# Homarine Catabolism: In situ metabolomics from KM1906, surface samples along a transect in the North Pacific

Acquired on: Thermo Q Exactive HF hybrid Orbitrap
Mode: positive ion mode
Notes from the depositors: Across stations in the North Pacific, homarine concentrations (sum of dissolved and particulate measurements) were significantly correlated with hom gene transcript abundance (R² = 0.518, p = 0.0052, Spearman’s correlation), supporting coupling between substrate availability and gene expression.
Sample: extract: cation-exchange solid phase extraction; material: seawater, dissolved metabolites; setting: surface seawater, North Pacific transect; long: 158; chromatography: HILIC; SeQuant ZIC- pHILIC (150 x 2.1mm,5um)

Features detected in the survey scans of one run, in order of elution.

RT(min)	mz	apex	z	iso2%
16.47	73.040	1.5e4	-	-
16.50	77.039	3.1e4	-	-
16.50	398.913	2.7e4	-	-
16.50	151.112	1.5e4	-	-
16.53	128.082	1.7e4	-	-
16.53	289.249	1.5e4	-	-
16.55	94.046	1.8e4	-	-
16.55	208.127	1.6e4	-	-
16.55	241.004	1.5e4	-	-
16.56	344.892	2.5e4	-	-
16.58	191.103	1.5e4	-	-
16.60	354.994	1.5e4	-	-
16.63	304.248	1.7e4	-	-
16.66	373.948	1.7e4	-	-
16.66	227.257	1.6e4	-	-
16.66	189.114	1.5e4	-	-
16.66	484.870	1.4e4	-	-
16.69	124.041	2.8e4	-	-
16.71	139.075	1.6e4	-	-
16.72	357.973	1.5e4	-	-
16.75	321.914	2.5e4	-	-
16.75	380.898	1.5e4	-	-
16.80	252.144	1.6e4	-	-
16.80	198.950	1.5e4	-	-
16.82	97.051	1.6e4	-	-
16.83	151.112	1.7e4	-	-
16.85	77.039	3.1e4	-	-
16.85	209.154	1.6e4	-	-
16.86	110.060	1.7e4	-	-
16.88	174.113	1.6e4	-	-
16.89	230.175	1.7e4	-	-
16.91	249.185	1.5e4	-	-
16.92	228.105	1.8e4	-	-
16.96	474.894	7.7e4	-	-
16.96	315.921	2.6e4	-	-
16.96	560.814	1.5e4	-	-
17.00	136.950	4.7e4	-	-
17.00	473.898	2.4e4	-	-
17.00	107.086	2.2e4	-	-
17.00	143.107	1.7e4	-	-
17.02	78.956	4.0e4	-	-
17.02	296.918	2.6e4	-	-
17.02	179.010	1.6e4	-	-
17.03	127.075	1.8e4	-	-
17.03	171.959	1.5e4	-	-
17.03	109.076	1.5e4	-	-
17.07	124.041	2.4e4	-	-
17.08	308.886	1.8e4	-	-
17.08	212.936	1.7e4	-	-
17.08	412.889	1.5e4	-	-
17.10	457.880	2.8e4	-	-
17.10	250.051	2.7e4	-	-
17.10	480.859	1.8e4	-	-
17.11	143.040	5.6e4	-	-
17.11	242.907	2.3e4	-	-
17.11	502.881	2.2e4	-	-
17.13	184.920	1.6e4	-	-
17.13	504.862	1.6e4	-	-
17.14	141.051	6.1e4	-	-
17.16	518.902	1.7e4	-	-
17.17	85.077	5.2e4	-	-
17.17	242.955	1.7e4	-	-
17.24	97.051	2.2e4	-	-
17.24	86.097	1.9e4	-	-
17.24	213.278	1.7e4	-	-
17.24	71.050	1.6e4	-	-
17.24	124.097	1.5e4	-	-
17.24	108.045	1.5e4	-	-
17.24	447.347	1.5e4	-	-
17.25	96.056	4.5e4	-	-
17.25	120.056	3.7e4	-	-
17.25	85.051	3.7e4	-	-
17.25	77.039	3.6e4	-	-
17.25	159.022	2.5e4	-	-
17.25	144.081	1.6e4	-	-
17.27	123.117	2.1e4	-	-
17.27	101.080	1.9e4	-	-
17.27	214.984	1.6e4	-	-
17.28	129.077	4.3e4	-	-
17.28	124.042	2.7e4	-	-
17.28	179.064	1.9e4	-	-
17.28	107.061	1.5e4	-	-
17.30	378.863	2.1e4	-	-
17.30	250.892	1.8e4	-	-
17.30	70.041	1.8e4	-	-
17.30	252.046	1.7e4	-	-
17.30	213.077	1.7e4	-	-
17.30	113.046	1.7e4	-	-
17.30	383.877	1.6e4	-	-
17.30	75.094	1.6e4	-	-
17.30	88.022	1.5e4	-	-
17.31	274.937	2.1e4	-	-
17.31	186.912	2.0e4	-	-
17.31	211.062	1.8e4	-	-
17.31	333.056	1.8e4	-	-
17.33	300.885	4.8e4	-	-
17.33	304.937	2.1e4	-	-
17.33	227.256	1.7e4	-	-
17.35	164.930	5.7e4	-	-
17.35	186.944	5.3e4	-	-
17.35	280.900	2.4e4	-	-
17.35	166.065	2.2e4	-	-
17.35	184.920	1.8e4	-	-
17.35	94.046	1.7e4	-	-
17.35	72.045	1.6e4	-	-
17.35	340.882	1.6e4	-	-
17.35	416.374	1.5e4	-	-
17.36	218.936	6.8e4	-	-
17.36	122.007	5.5e4	-	-
17.36	334.090	1.8e4	-	-
17.36	151.097	1.8e4	-	-
17.36	110.060	1.7e4	-	-
17.36	438.843	1.7e4	-	-
17.36	128.082	1.5e4	-	-
17.36	171.102	1.5e4	-	-
17.36	128.093	1.5e4	-	-
17.38	136.950	5.6e4	-	-
17.38	240.919	4.6e4	-	-
17.38	418.894	2.3e4	-	-
17.38	462.147	1.7e4	-	-
17.39	300.977	1.6e4	-	-
17.41	274.910	3.4e4	-	-
17.41	374.904	2.7e4	-	-
17.41	165.068	2.0e4	-	-
17.41	311.945	1.5e4	-	-
17.41	322.867	1.5e4	-	-
17.42	217.950	1.7e4	-	-
17.44	600.849	2.0e4	-	-
17.44	125.108	1.9e4	-	-
17.44	200.968	1.6e4	-	-
17.44	436.343	1.6e4	-	-
17.46	89.108	5.1e4	-	-
17.46	136.950	4.9e4	-	-
17.47	124.041	2.8e4	-	-
17.47	274.894	2.4e4	-	-
17.49	141.051	5.6e4	-	-
17.50	375.938	3.5e4	-	-
17.50	186.953	2.6e4	-	-
17.50	218.895	1.6e4	-	-
17.50	125.096	1.5e4	-	-
17.53	198.950	1.7e4	-	-
17.53	166.050	1.7e4	-	-
17.53	279.903	1.7e4	-	-
17.53	314.887	1.6e4	-	-
17.53	298.910	1.5e4	-	-
17.55	351.938	2.7e4	-	-
17.55	230.916	2.3e4	-	-
17.55	227.256	1.7e4	-	-
17.55	178.123	1.6e4	-	-
17.56	275.928	2.8e4	-	-
17.56	226.937	1.8e4	-	-
17.56	304.248	1.5e4	-	-
17.58	129.957	2.4e4	-	-
17.58	404.859	1.8e4	-	-
17.60	452.881	4.7e4	-	-
17.60	208.935	2.4e4	-	-
17.61	202.933	2.9e4	-	-
17.61	107.967	2.1e4	-	-
17.63	220.925	5.2e4	-	-
17.63	268.893	5.1e4	-	-
17.63	277.098	2.0e4	-	-
17.63	370.982	1.7e4	-	-
17.63	195.122	1.7e4	-	-
17.63	210.196	1.7e4	-	-
17.63	204.913	1.6e4	-	-
17.63	218.984	1.5e4	-	-
17.64	346.982	1.9e4	-	-
17.64	480.861	1.7e4	-	-
17.66	142.948	6.7e4	-	-
17.66	100.025	1.5e4	-	-
17.67	120.973	5.2e4	-	-
17.67	141.051	5.0e4	-	-
17.72	77.039	3.4e4	-	-
17.72	188.128	1.7e4	-	-
17.74	314.147	1.5e4	-	-
17.75	662.769	2.2e4	-	-
17.75	412.817	1.6e4	-	-
17.77	369.861	3.5e4	-	-
17.77	584.792	2.6e4	-	-
17.77	562.810	2.2e4	-	-
17.77	425.856	2.0e4	-	-
17.77	99.067	1.6e4	-	-
17.77	544.799	1.5e4	-	-
17.77	93.041	1.5e4	-	-
17.78	384.830	3.4e4	-	-
17.78	368.827	2.1e4	-	-
17.78	198.149	2.0e4	-	-
17.78	265.177	1.9e4	-	-
17.78	100.040	1.9e4	-	-
17.78	216.160	1.8e4	-	-
17.78	174.113	1.6e4	-	-
17.78	172.116	1.5e4	-	-
17.80	640.787	2.1e4	-	-
17.80	212.165	1.7e4	-	-
17.80	365.952	1.6e4	-	-
17.81	300.844	7.4e4	-	-
17.81	381.854	2.5e4	-	-
17.81	520.356	2.4e4	-	-
17.81	302.991	2.1e4	-	-
17.81	447.826	1.7e4	-	-
